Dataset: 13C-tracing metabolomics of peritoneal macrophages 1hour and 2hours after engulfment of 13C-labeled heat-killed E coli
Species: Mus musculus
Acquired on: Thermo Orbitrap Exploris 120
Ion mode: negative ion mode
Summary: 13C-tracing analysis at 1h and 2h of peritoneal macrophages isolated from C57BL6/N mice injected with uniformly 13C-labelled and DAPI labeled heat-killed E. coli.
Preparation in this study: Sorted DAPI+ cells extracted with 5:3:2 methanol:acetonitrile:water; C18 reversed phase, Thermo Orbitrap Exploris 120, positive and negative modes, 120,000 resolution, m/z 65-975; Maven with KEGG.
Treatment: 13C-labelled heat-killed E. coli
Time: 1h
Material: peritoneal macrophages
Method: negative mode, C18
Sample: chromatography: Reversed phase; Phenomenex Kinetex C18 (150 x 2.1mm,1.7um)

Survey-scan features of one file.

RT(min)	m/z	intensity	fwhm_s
0.02	116.929	1.8e6	3
0.06	145.963	1.3e6	2
0.09	145.963	1.3e6	2
0.09	116.929	1.8e6	5
0.12	116.929	1.8e6	1
0.15	116.929	1.8e6	2
0.15	145.963	1.3e6	1
0.17	145.963	1.3e6	3
0.18	116.929	1.8e6	4
0.19	116.929	1.8e6	2
0.22	145.963	1.2e6	1
0.23	116.929	1.8e6	2
0.27	145.963	1.3e6	5
0.29	116.929	1.8e6	4
0.35	116.929	1.7e6	1
0.41	145.963	1.3e6	6
0.42	116.929	1.8e6	3
0.47	116.929	1.7e6	4
0.51	318.512	2.7e6	3
0.51	344.005	1.3e6	1
0.51	347.003	2.6e7	2
0.51	184.986	3.9e6	1
0.51	345.003	2.6e6	2
0.51	172.998	2.1e6	2
0.51	677.041	1.7e6	2
0.51	350.996	1.3e6	2
0.52	639.094	2.8e6	2
0.52	391.009	2.1e6	3
0.52	291.083	2.0e8	2
0.52	191.020	4.6e7	2
0.52	348.001	8.3e6	4
0.52	338.989	6.8e6	3
0.52	583.174	1.7e6	1
0.53	164.012	6.4e7	2
0.53	133.014	1.2e7	2
0.53	477.076	1.1e7	2
0.53	621.121	5.9e6	2
0.53	145.038	4.4e6	2
0.53	111.009	2.4e6	2
0.53	292.081	1.4e6	2
0.53	123.043	1.4e6	2
0.53	329.030	4.7e7	3
0.53	184.986	1.7e7	2
0.53	174.041	8.5e6	2
0.53	659.068	2.2e6	2
0.53	389.051	2.2e6	2
0.53	173.009	2.1e6	2
0.53	352.997	2.0e6	2
0.53	210.029	1.7e6	2
0.53	515.023	1.0e6	2
0.53	333.023	9.6e5	3
0.54	156.023	5.3e6	2
0.54	606.075	2.4e6	2
0.54	605.144	2.0e6	1
0.54	145.963	1.6e6	6
0.54	402.995	1.4e6	3
0.54	565.048	1.4e6	2
0.54	629.135	1.4e6	2
0.54	78.959	1.2e6	2
0.54	166.008	1.2e6	3
0.54	302.534	9.3e5	2
0.54	643.090	2.3e6	1
0.55	313.053	3.2e7	2
0.55	96.970	1.0e7	1
0.55	461.082	1.4e6	2
0.55	117.019	9.2e5	3
0.55	96.970	2.2e7	1
0.56	156.023	6.0e6	2
0.56	427.007	4.4e6	2
0.56	259.022	4.3e6	3
0.56	411.030	5.2e6	2
0.56	524.984	1.8e6	2
0.56	389.060	4.8e6	2
0.56	229.012	4.2e6	3
0.56	153.869	1.8e6	1
0.56	426.022	1.7e6	4
0.56	509.007	1.4e6	2
0.56	356.999	1.0e6	2
0.57	96.970	7.8e7	1
0.57	174.041	6.2e6	2
0.57	233.078	1.4e6	3
0.57	128.035	1.2e6	1
0.57	326.989	1.2e6	2
0.57	412.870	1.1e6	2
0.57	194.946	2.8e7	2
0.57	176.936	2.2e7	2
0.57	146.046	2.2e7	3
0.57	132.030	1.7e7	2
0.57	184.986	1.4e7	2
0.57	292.923	5.0e6	2
0.57	147.030	2.1e6	2
0.57	422.071	1.8e6	2
0.57	244.023	1.6e6	2
0.57	282.963	1.4e6	2
0.57	158.925	1.0e6	2
0.58	96.970	8.2e7	1
0.58	78.959	1.2e7	2
0.58	174.041	6.3e6	2
0.58	129.019	2.4e6	5
0.58	421.006	1.5e6	2
